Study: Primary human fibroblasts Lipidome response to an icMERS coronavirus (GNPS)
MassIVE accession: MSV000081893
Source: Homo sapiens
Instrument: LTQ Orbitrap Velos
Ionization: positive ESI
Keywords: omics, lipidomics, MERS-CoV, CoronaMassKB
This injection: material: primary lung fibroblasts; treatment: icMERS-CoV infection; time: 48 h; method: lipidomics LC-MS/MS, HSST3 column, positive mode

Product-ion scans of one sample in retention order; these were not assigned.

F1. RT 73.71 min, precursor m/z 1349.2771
#mz | I
1331.675 | 100
736.833 | 28
738.883 | 28
722.716 | 24
1289.381 | 21
1332.525 | 18
764.966 | 17
737.774 | 16
1313.849 | 15
712.949 | 12
1331.011 | 11
1261.417 | 10
766.856 | 9
1317.578 | 9
711.753 | 8
1193.434 | 8
1233.556 | 8
1295.641 | 8

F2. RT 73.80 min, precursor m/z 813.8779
#mz | I
795.976 | 100
184.067 | 21
715.884 | 12
758.005 | 10
744.039 | 10
491.596 | 9
533.743 | 9
547.780 | 9
673.846 | 9
701.970 | 8
645.901 | 8
545.802 | 8
796.999 | 8
519.690 | 7
603.839 | 7
631.884 | 7
688.001 | 7
730.002 | 7

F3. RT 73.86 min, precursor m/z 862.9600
#mz | I
862.973 | 100
184.072 | 9
203.138 | 6
171.112 | 6
844.973 | 4
843.935 | 4
844.793 | 3
282.312 | 3
310.918 | 3
127.991 | 3
260.932 | 3
676.717 | 3
441.289 | 3
543.850 | 3
472.077 | 2
566.302 | 2
257.914 | 2
556.337 | 2

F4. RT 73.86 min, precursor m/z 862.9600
#mz | I
846.087 | 100
845.276 | 43
844.249 | 21
356.425 | 5
589.814 | 5
563.653 | 5
591.857 | 4
577.725 | 3
534.708 | 3
609.566 | 3
549.839 | 3
565.659 | 2
371.457 | 2
805.192 | 2
846.994 | 2
610.581 | 2
591.012 | 2
617.821 | 2

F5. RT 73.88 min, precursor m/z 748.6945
#mz | I
184.073 | 100
185.076 | 16
123.117 | 4
577.658 | 4
386.274 | 3
576.248 | 3
686.700 | 3
297.048 | 3
117.013 | 3
136.911 | 3
92.989 | 2

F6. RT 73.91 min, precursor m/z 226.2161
#mz | I
167.127 | 100
86.119 | 33
208.211 | 29
166.101 | 25
141.098 | 25
150.171 | 21
100.101 | 19
209.230 | 11
168.046 | 9
184.056 | 6
180.215 | 4
155.184 | 4
192.196 | 3
169.218 | 2
138.161 | 2
127.171 | 2
190.175 | 2
152.140 | 2

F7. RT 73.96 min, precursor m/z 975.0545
#mz | I
958.212 | 100
940.216 | 69
957.298 | 50
922.216 | 19
956.252 | 7
939.366 | 7
701.902 | 5
900.251 | 5
675.889 | 5
915.203 | 4
919.181 | 3
577.770 | 3
899.462 | 3
842.087 | 3
619.750 | 3
689.869 | 3
650.008 | 2
718.845 | 2

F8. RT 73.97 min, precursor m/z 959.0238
#mz | I
924.162 | 100
942.146 | 36
941.175 | 18
906.135 | 12
923.533 | 11
940.245 | 4
885.194 | 4
925.056 | 3
659.738 | 2
866.153 | 2
631.826 | 2
899.134 | 2
687.937 | 1
927.192 | 1
922.282 | 1
901.129 | 1
538.696 | 1

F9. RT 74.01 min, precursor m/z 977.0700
#mz | I
959.260 | 100
942.175 | 11
941.188 | 9
960.216 | 8
958.299 | 6
921.917 | 4
677.808 | 3
703.818 | 3
705.973 | 3
675.849 | 2
691.885 | 2
924.283 | 2
563.702 | 1
717.904 | 1
689.885 | 1
592.915 | 1

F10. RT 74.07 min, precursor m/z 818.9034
#mz | I
802.025 | 100
801.027 | 33
773.087 | 4
562.866 | 3
184.136 | 3
534.732 | 2
664.714 | 2
787.062 | 2
580.830 | 2
760.818 | 2
590.870 | 2
633.744 | 2
758.881 | 2

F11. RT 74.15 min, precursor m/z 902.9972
#mz | I
886.084 | 100
885.172 | 40
603.680 | 26
884.252 | 10
650.830 | 9
868.137 | 8
601.671 | 6
845.157 | 4
575.792 | 3
605.817 | 3
843.061 | 3
844.198 | 3
629.656 | 3
867.202 | 3
547.701 | 3
604.728 | 2
871.144 | 2
618.781 | 2

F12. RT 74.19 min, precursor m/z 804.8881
#mz | I
300.325 | 100
804.889 | 51
296.331 | 30
282.315 | 13
786.876 | 8
272.294 | 8
328.356 | 6
184.073 | 5
356.388 | 4
301.329 | 3
268.299 | 3
244.263 | 2
324.361 | 2
352.393 | 1
548.612 | 1

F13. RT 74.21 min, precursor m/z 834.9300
#mz | I
184.073 | 100
356.388 | 11
268.300 | 10
300.325 | 5
576.643 | 4
97.101 | 4
229.926 | 4
529.904 | 4
662.723 | 4
760.404 | 3
306.840 | 3
807.590 | 3
146.180 | 3
282.317 | 3
195.247 | 3
131.876 | 3
162.036 | 3
130.022 | 3

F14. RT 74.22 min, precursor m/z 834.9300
#mz | I
818.070 | 100
816.987 | 91
680.886 | 33
356.376 | 23
357.157 | 14
355.102 | 14
184.132 | 13
803.038 | 12
662.952 | 12
774.780 | 10
789.075 | 9
578.821 | 9
798.882 | 9
606.591 | 8
776.869 | 8
826.479 | 8
535.763 | 7
719.212 | 6

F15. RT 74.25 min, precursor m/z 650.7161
#mz | I
496.673 | 100
632.830 | 53
594.781 | 27
329.182 | 26
492.659 | 21
562.774 | 18
633.809 | 15
520.751 | 12
576.839 | 10
538.741 | 9
478.729 | 8
329.869 | 7
357.289 | 6
618.921 | 5
480.792 | 4
590.707 | 3
592.649 | 3
413.426 | 3

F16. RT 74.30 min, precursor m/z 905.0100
#mz | I
888.123 | 100
887.360 | 39
605.676 | 35
603.690 | 20
886.500 | 15
577.722 | 6
604.725 | 5
631.807 | 5
607.836 | 4
889.166 | 4
870.128 | 3
845.935 | 2
872.917 | 2
845.030 | 2
868.775 | 2
632.823 | 2
549.819 | 2
579.786 | 2

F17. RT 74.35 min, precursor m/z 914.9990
#mz | I
898.131 | 100
897.158 | 92
880.151 | 34
896.550 | 19
857.164 | 15
817.144 | 13
630.723 | 12
879.127 | 10
859.171 | 9
881.395 | 8
873.207 | 7
590.792 | 7
831.209 | 7
883.260 | 6
646.918 | 5
631.799 | 5
855.075 | 5
865.193 | 4

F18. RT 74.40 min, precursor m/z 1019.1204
#mz | I
95.085 | 100
109.101 | 84
1001.027 | 50
97.101 | 49
246.186 | 49
667.193 | 41
179.022 | 40
378.390 | 38
111.116 | 35
773.242 | 34
671.386 | 34
512.100 | 33
630.331 | 33
142.033 | 30
528.989 | 29
198.909 | 29
113.915 | 29
123.029 | 28

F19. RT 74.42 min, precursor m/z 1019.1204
#mz | I
717.776 | 100
605.658 | 96
719.815 | 64
1001.245 | 39
745.832 | 22
689.793 | 15
1002.162 | 13
691.805 | 12
633.682 | 10
607.661 | 9
579.693 | 6
577.647 | 5
635.749 | 4
983.265 | 4
984.224 | 3
663.706 | 3
774.024 | 3
661.869 | 2

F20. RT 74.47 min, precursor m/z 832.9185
#mz | I
816.024 | 100
814.987 | 74
356.384 | 13
355.178 | 13
300.284 | 12
328.381 | 6
281.118 | 6
797.914 | 5
801.032 | 5
787.026 | 5
772.988 | 4
272.301 | 4
576.852 | 4
534.698 | 4
755.046 | 3
774.978 | 3
679.013 | 3
503.224 | 3

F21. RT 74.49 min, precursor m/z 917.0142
#mz | I
900.100 | 100
899.207 | 49
882.056 | 17
898.292 | 9
857.034 | 5
858.977 | 4
631.819 | 3
883.128 | 3
881.071 | 3
632.803 | 2
864.031 | 2
576.873 | 2
594.909 | 2
875.140 | 2
617.735 | 2
818.195 | 2
880.285 | 2
356.403 | 1

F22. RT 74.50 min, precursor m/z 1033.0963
#mz | I
1015.031 | 100
115.075 | 81
109.100 | 57
398.342 | 44
261.038 | 43
263.021 | 42
486.554 | 41
191.180 | 39
121.101 | 39
429.459 | 38
442.187 | 37
548.296 | 36
314.322 | 36
106.888 | 34
95.017 | 34
160.109 | 33

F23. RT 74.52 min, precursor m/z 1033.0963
#mz | I
1015.253 | 100
999.997 | 58
1016.159 | 26
759.942 | 23
968.242 | 20
984.006 | 20
998.328 | 19
972.921 | 19
980.283 | 18
997.251 | 17
745.944 | 13
961.279 | 10
982.265 | 10
733.924 | 10
892.721 | 9
732.233 | 9
717.859 | 8
953.221 | 8

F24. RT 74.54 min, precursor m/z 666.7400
#mz | I
666.747 | 100
648.045 | 35
649.045 | 3

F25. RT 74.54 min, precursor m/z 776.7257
#mz | I
184.073 | 100
385.273 | 16
300.326 | 14
776.729 | 10
520.573 | 7
272.295 | 7
492.548 | 6
730.782 | 5
296.331 | 5
282.316 | 4
185.076 | 4
356.388 | 4
95.086 | 3
758.841 | 3
271.322 | 3
106.888 | 3
392.282 | 2
639.650 | 2

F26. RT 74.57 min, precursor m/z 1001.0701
#mz | I
966.173 | 100
983.179 | 46
984.186 | 29
927.187 | 16
965.308 | 15
941.116 | 11
955.199 | 7
948.119 | 7
943.174 | 5
676.961 | 5
966.973 | 5
945.202 | 3
984.984 | 3
538.836 | 3
958.120 | 3
969.379 | 3
678.749 | 2
620.859 | 2

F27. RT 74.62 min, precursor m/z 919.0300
#mz | I
902.163 | 100
901.162 | 67
859.169 | 15
884.105 | 13
667.489 | 7
900.205 | 7
563.083 | 5
831.353 | 4
633.818 | 4
790.945 | 4
618.944 | 4
883.128 | 4
821.297 | 4
885.224 | 4
563.865 | 3
565.799 | 3
650.880 | 3
619.859 | 3

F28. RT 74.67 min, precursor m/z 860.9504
#mz | I
844.013 | 100
843.039 | 19
356.442 | 4
842.314 | 3
604.822 | 3
800.846 | 2
608.394 | 2
829.097 | 2
576.675 | 2
675.897 | 1
815.046 | 1
491.489 | 1
578.715 | 1
801.789 | 1
825.016 | 1

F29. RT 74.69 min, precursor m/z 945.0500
#mz | I
928.104 | 100
927.206 | 49
926.153 | 12
910.148 | 8
676.844 | 7
887.135 | 6
650.892 | 4
886.016 | 4
885.098 | 3
620.886 | 3
909.288 | 3
913.293 | 2
889.106 | 2
660.808 | 2
899.451 | 2
902.186 | 2
594.848 | 1
605.358 | 1

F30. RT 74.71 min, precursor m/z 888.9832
#mz | I
872.081 | 100
871.113 | 49
870.374 | 6
831.161 | 6
855.126 | 6
829.073 | 5
854.029 | 5
604.818 | 4
829.908 | 4
576.791 | 4
566.695 | 4
632.673 | 3
589.734 | 3
880.300 | 3
857.041 | 3
594.842 | 3
828.192 | 2
843.313 | 2

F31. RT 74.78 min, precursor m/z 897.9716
#mz | I
880.073 | 100
871.229 | 16
842.152 | 14
814.058 | 12
881.008 | 11
659.810 | 11
757.991 | 11
687.876 | 11
603.814 | 10
828.047 | 10
772.054 | 10
744.012 | 9
631.829 | 9
715.866 | 9
575.739 | 9
786.050 | 9
800.017 | 8
840.151 | 8

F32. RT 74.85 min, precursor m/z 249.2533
#mz | I
132.138 | 100
118.122 | 38

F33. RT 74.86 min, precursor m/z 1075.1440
#mz | I
109.102 | 100
106.892 | 88
1033.144 | 83
144.960 | 75
969.813 | 75
893.442 | 75
592.997 | 73
752.558 | 72
922.589 | 70
680.262 | 69
692.701 | 65
375.765 | 64
287.828 | 63
988.509 | 62
363.315 | 62
770.651 | 61
903.572 | 58
153.841 | 55

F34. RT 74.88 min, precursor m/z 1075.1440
#mz | I
1028.069 | 100
1057.347 | 75
1058.199 | 35
998.102 | 33
1015.277 | 21
1016.688 | 20
1022.434 | 18
1010.385 | 13
717.889 | 12
1056.667 | 10
1040.158 | 10
932.088 | 9
968.107 | 9
1026.310 | 9
663.905 | 9
662.787 | 9
1055.231 | 8
988.152 | 8

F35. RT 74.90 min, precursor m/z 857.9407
#mz | I
840.040 | 100
519.725 | 54
518.820 | 37
841.062 | 30
813.964 | 23
828.147 | 12
799.995 | 12
830.183 | 11
533.796 | 9
829.297 | 8
822.138 | 8
826.200 | 8
798.050 | 8
603.824 | 7
558.696 | 6
534.720 | 6
590.922 | 6
798.896 | 6

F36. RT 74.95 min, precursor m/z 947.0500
#mz | I
930.144 | 100
929.151 | 37
928.060 | 6
356.412 | 3
912.214 | 3
887.031 | 2
931.045 | 2
888.845 | 2
891.288 | 2
911.402 | 1
591.754 | 1
183.237 | 1
901.017 | 1
884.024 | 1
647.782 | 1
914.998 | 1
673.690 | 1
661.834 | 1

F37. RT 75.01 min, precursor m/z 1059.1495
#mz | I
217.122 | 100
1041.129 | 50
689.877 | 40
762.132 | 32
697.516 | 31
370.275 | 30
720.708 | 29
262.013 | 28
267.943 | 27
361.151 | 27
646.238 | 27
674.671 | 27
292.702 | 26
754.577 | 24
92.065 | 21

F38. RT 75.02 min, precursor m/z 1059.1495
#mz | I
1041.295 | 100
1042.242 | 94
1024.330 | 60
999.090 | 21
1006.304 | 18
773.917 | 14
1003.378 | 14
1023.181 | 14
999.963 | 13
804.991 | 11
885.008 | 10
1025.316 | 9
983.257 | 8
805.727 | 8
806.771 | 8
759.233 | 7
971.028 | 7
807.710 | 7

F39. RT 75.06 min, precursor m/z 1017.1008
#mz | I
1000.275 | 100
999.372 | 9
956.812 | 3
982.436 | 2
1001.259 | 2
964.219 | 1
603.632 | 1

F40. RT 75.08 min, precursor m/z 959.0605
#mz | I
942.198 | 100
941.325 | 70
924.234 | 22
940.338 | 11
899.200 | 7
923.053 | 4
901.136 | 4
687.864 | 4
631.744 | 4
603.758 | 3
927.215 | 3
650.802 | 2
916.170 | 2
635.892 | 2
659.915 | 2
913.295 | 2
861.089 | 2
635.159 | 2

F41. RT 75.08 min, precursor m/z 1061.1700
#mz | I
1031.541 | 100
103.847 | 96
905.718 | 96
694.579 | 95
145.874 | 92
747.516 | 91
458.246 | 90
111.089 | 89
781.398 | 88
225.272 | 87
106.889 | 85
281.707 | 84
96.013 | 79
242.932 | 78
826.931 | 74

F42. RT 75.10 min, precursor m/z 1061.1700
#mz | I
1043.303 | 100
1044.377 | 13
1025.269 | 12
1026.338 | 8
1006.212 | 6
1017.265 | 3
1042.205 | 3
1008.207 | 3
1001.020 | 3
1002.141 | 2
788.092 | 2
464.483 | 2
991.750 | 2
790.000 | 2
963.183 | 1
1003.121 | 1
922.194 | 1
1012.429 | 1

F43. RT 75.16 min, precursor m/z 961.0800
#mz | I
944.123 | 100
943.307 | 48
926.027 | 20
945.079 | 8
661.775 | 7
901.094 | 7
605.762 | 6
927.129 | 6
925.150 | 5
942.473 | 5
575.702 | 5
633.731 | 4
687.891 | 4
929.111 | 3
603.669 | 3
704.850 | 3
901.957 | 3
922.342 | 2

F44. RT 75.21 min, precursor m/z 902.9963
#mz | I
886.177 | 100
885.187 | 46
590.842 | 16
603.665 | 9
646.936 | 8
591.872 | 6
648.020 | 5

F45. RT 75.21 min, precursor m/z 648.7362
#mz | I
648.736 | 100
647.725 | 13
648.506 | 1
648.555 | 1
648.456 | 1
648.406 | 1
648.955 | 1
649.005 | 1
648.356 | 1
648.307 | 1

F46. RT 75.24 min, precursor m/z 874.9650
#mz | I
858.099 | 100
857.077 | 65
575.667 | 13
689.847 | 10
562.766 | 9
601.700 | 9
618.957 | 9
184.120 | 6
590.879 | 6
577.644 | 5
563.784 | 5
814.907 | 5
840.023 | 4
646.890 | 4
603.766 | 3
619.880 | 3
591.842 | 3

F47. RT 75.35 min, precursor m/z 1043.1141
#mz | I
1008.239 | 100
1026.192 | 56
1025.198 | 45
990.232 | 14
969.362 | 13
1007.225 | 11
715.880 | 11
983.205 | 8
687.761 | 6
985.365 | 6
999.289 | 5
790.925 | 5
1011.227 | 5
789.810 | 4
984.060 | 4
923.824 | 4
538.654 | 4
1024.537 | 4

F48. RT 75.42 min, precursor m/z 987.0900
#mz | I
970.213 | 100
969.245 | 36
952.239 | 5
967.941 | 4
927.053 | 4
928.164 | 3
929.177 | 3
211.131 | 3
951.224 | 2
687.762 | 2
370.377 | 2
663.906 | 2
715.728 | 2
239.216 | 1
926.175 | 1
631.623 | 1
197.192 | 1
971.389 | 1

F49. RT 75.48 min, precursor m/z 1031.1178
#mz | I
1014.303 | 100
1013.171 | 40
971.057 | 21
999.265 | 7
972.264 | 7
995.257 | 7
968.331 | 6
996.314 | 5
730.507 | 5
976.438 | 5
1000.698 | 4
718.826 | 4
757.833 | 4
978.086 | 4
749.888 | 4
985.003 | 4
737.950 | 3
824.087 | 3

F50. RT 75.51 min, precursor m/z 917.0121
#mz | I
900.092 | 100
899.156 | 37
898.513 | 8
856.787 | 5
859.185 | 5
829.207 | 5
882.272 | 5
884.524 | 3
728.994 | 3
507.501 | 2
617.714 | 2
576.908 | 2
881.396 | 2
605.605 | 2
841.660 | 2
855.072 | 2
901.132 | 2
608.694 | 2

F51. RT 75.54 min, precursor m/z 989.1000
#mz | I
97.101 | 100
356.387 | 93
890.946 | 79
891.935 | 78
111.116 | 75
95.086 | 51
109.101 | 39
768.335 | 39
951.933 | 38
514.456 | 38
619.027 | 36
293.274 | 36
234.732 | 35
513.530 | 35
357.361 | 34
93.996 | 33
115.890 | 30

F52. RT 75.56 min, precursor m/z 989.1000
#mz | I
972.236 | 100
971.389 | 37
970.356 | 9
929.291 | 5
689.928 | 5
973.092 | 4
715.963 | 4
953.622 | 4
954.374 | 4
952.142 | 3
211.148 | 2
635.982 | 2
887.230 | 2
592.793 | 2
603.960 | 2
930.183 | 2
885.542 | 2
633.712 | 2

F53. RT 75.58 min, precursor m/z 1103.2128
#mz | I
1085.268 | 100
850.810 | 34
1044.073 | 30
1047.190 | 21
1086.346 | 20
1048.128 | 18
1006.295 | 16
1043.401 | 16
1023.870 | 13
893.059 | 13
802.784 | 12
731.264 | 12
822.298 | 11
880.779 | 11
803.831 | 10
846.769 | 10
770.986 | 10
914.699 | 10

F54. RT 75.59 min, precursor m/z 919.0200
#mz | I
184.073 | 100
484.453 | 14
492.005 | 13
395.721 | 12
333.164 | 12
389.045 | 12
115.144 | 12
391.094 | 12
311.752 | 11
202.109 | 11
651.842 | 11
122.137 | 11
545.101 | 10
99.095 | 10
198.068 | 10

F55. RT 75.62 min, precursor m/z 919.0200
#mz | I
902.096 | 100
901.125 | 56
900.389 | 28
859.696 | 9
887.507 | 9
883.334 | 8
858.768 | 7
620.278 | 5
759.899 | 5
875.734 | 4
910.622 | 4
537.033 | 4
860.896 | 4
636.803 | 4
704.783 | 4
729.894 | 3
831.787 | 3
834.046 | 3

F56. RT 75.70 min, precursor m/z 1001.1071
#mz | I
983.263 | 100
984.238 | 91
941.359 | 17
966.313 | 14
965.386 | 10
969.287 | 10
913.085 | 6
237.255 | 6
923.208 | 6
650.979 | 6
730.786 | 6
967.640 | 5
628.438 | 5
421.450 | 5
895.117 | 5
943.162 | 5
924.283 | 5
819.043 | 5

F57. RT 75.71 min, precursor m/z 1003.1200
#mz | I
184.072 | 100
815.225 | 49
874.359 | 44
914.150 | 43
156.031 | 40
506.134 | 37
732.249 | 37
551.292 | 36
106.931 | 35
136.932 | 35
118.951 | 34

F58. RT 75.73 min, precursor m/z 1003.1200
#mz | I
985.258 | 100
986.269 | 54
943.012 | 32
967.567 | 9
927.894 | 8
944.918 | 7
899.046 | 6
979.904 | 6
968.233 | 6
941.284 | 5
929.125 | 5
400.393 | 5
958.684 | 5
915.747 | 5
965.028 | 5
542.609 | 5
533.157 | 5
619.753 | 4

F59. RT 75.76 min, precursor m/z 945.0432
#mz | I
928.205 | 100
927.359 | 31
926.587 | 8
884.919 | 2
929.124 | 2
886.916 | 2
909.100 | 1
889.344 | 1
885.921 | 1
913.341 | 1
910.141 | 1
852.904 | 1
873.343 | 1
632.878 | 1
605.095 | 1
914.995 | 1

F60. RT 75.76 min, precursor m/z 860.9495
#mz | I
860.949 | 100
300.325 | 24
356.388 | 14
296.331 | 6
842.940 | 4
352.393 | 3
282.315 | 3
328.356 | 2
338.377 | 2
184.073 | 1
272.294 | 1
324.362 | 1

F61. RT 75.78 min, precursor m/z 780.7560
#mz | I
184.073 | 100
389.305 | 17
146.981 | 9
95.086 | 6
358.373 | 5
266.231 | 5
470.422 | 5
294.793 | 5
708.188 | 5
478.283 | 5
228.017 | 4
672.701 | 4
100.921 | 4
632.888 | 4
116.855 | 4
160.191 | 4
314.303 | 4
665.609 | 4

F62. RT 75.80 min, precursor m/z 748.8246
#mz | I
300.325 | 100
184.073 | 62
338.377 | 50
748.828 | 14
328.355 | 5
660.735 | 5
282.315 | 3
576.641 | 3
618.690 | 2
185.076 | 1
385.274 | 1
296.329 | 1

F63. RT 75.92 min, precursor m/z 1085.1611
#mz | I
106.891 | 100
138.180 | 84
918.640 | 82
97.101 | 80
184.074 | 80
123.117 | 77
211.922 | 71
171.993 | 71
260.807 | 70
552.710 | 68
128.122 | 65
635.772 | 65
642.285 | 63
645.653 | 63
90.125 | 62
425.089 | 62

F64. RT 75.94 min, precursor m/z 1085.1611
#mz | I
1050.350 | 100
1068.315 | 46
1067.201 | 42
1011.362 | 10
1032.349 | 9
832.807 | 9
1025.166 | 7
1049.398 | 6
1026.081 | 4
1051.467 | 4
983.349 | 3
1055.852 | 3
651.646 | 3
784.211 | 2
1029.405 | 2
761.066 | 2
833.843 | 2
1053.239 | 2

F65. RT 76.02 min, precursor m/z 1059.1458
#mz | I
1041.061 | 100
229.954 | 94
1047.951 | 88
499.684 | 88
600.558 | 86
417.385 | 85
563.125 | 83
576.940 | 82
838.227 | 81
683.403 | 81
163.982 | 79
622.228 | 78
596.064 | 77
137.132 | 75
653.377 | 74
109.963 | 63

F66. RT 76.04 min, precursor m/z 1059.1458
#mz | I
1042.304 | 100
1041.050 | 7
999.137 | 3
1024.416 | 2
1006.218 | 2
1043.250 | 1
985.386 | 1
1023.380 | 1

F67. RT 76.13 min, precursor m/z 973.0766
#mz | I
184.073 | 100
671.592 | 13
580.373 | 13
97.101 | 13
622.955 | 13
734.443 | 12
199.798 | 12
432.879 | 12
249.780 | 12
903.121 | 12
608.101 | 12
396.044 | 12
246.802 | 11
790.155 | 11
688.801 | 11
94.931 | 11
338.376 | 11
709.470 | 11

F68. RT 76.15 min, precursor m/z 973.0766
#mz | I
956.160 | 100
955.270 | 40
937.203 | 7
939.120 | 5
954.354 | 4
913.962 | 4
938.161 | 3
912.991 | 3
956.888 | 3
815.086 | 3
914.986 | 3
895.563 | 3
941.118 | 3
688.960 | 3
901.207 | 3
927.163 | 2
920.156 | 2
849.428 | 2

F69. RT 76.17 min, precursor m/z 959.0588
#mz | I
942.244 | 100
941.287 | 57
646.917 | 26
647.915 | 15
940.620 | 7

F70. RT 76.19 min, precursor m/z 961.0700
#mz | I
944.050 | 100
942.305 | 68
943.245 | 56
925.869 | 31
647.892 | 26
648.837 | 13
646.886 | 11

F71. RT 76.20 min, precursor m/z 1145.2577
#mz | I
557.240 | 100
441.668 | 89
443.796 | 88
438.979 | 86
1041.289 | 81
1041.483 | 80
147.987 | 74
103.914 | 74
405.432 | 69

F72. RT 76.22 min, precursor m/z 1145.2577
#mz | I
1127.445 | 100
892.712 | 72
740.970 | 22
1113.944 | 20
1087.444 | 19
1121.909 | 18
955.076 | 15
1089.342 | 15
780.472 | 14
925.227 | 14
1103.600 | 14
1128.351 | 12
1090.294 | 12
893.802 | 11
846.060 | 11
567.632 | 11
1070.336 | 11
933.117 | 11

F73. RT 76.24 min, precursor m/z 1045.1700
#mz | I
1027.194 | 100
1028.301 | 46
985.977 | 15
941.901 | 12
985.112 | 11
688.876 | 10
1001.477 | 9
899.056 | 8
377.386 | 8
979.322 | 8
1010.172 | 7
970.039 | 7
460.781 | 6
1008.440 | 6
793.062 | 6
556.350 | 6
1000.042 | 5
227.190 | 5

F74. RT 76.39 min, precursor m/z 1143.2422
#mz | I
1125.543 | 100
1126.432 | 29
891.851 | 18
961.317 | 16
550.649 | 13
513.403 | 12
1067.550 | 12
1106.667 | 11
1071.499 | 11
1001.306 | 10
1014.232 | 10
1098.030 | 10
823.377 | 9
857.905 | 8
1083.334 | 8
1080.359 | 8
1085.045 | 7
1069.805 | 7
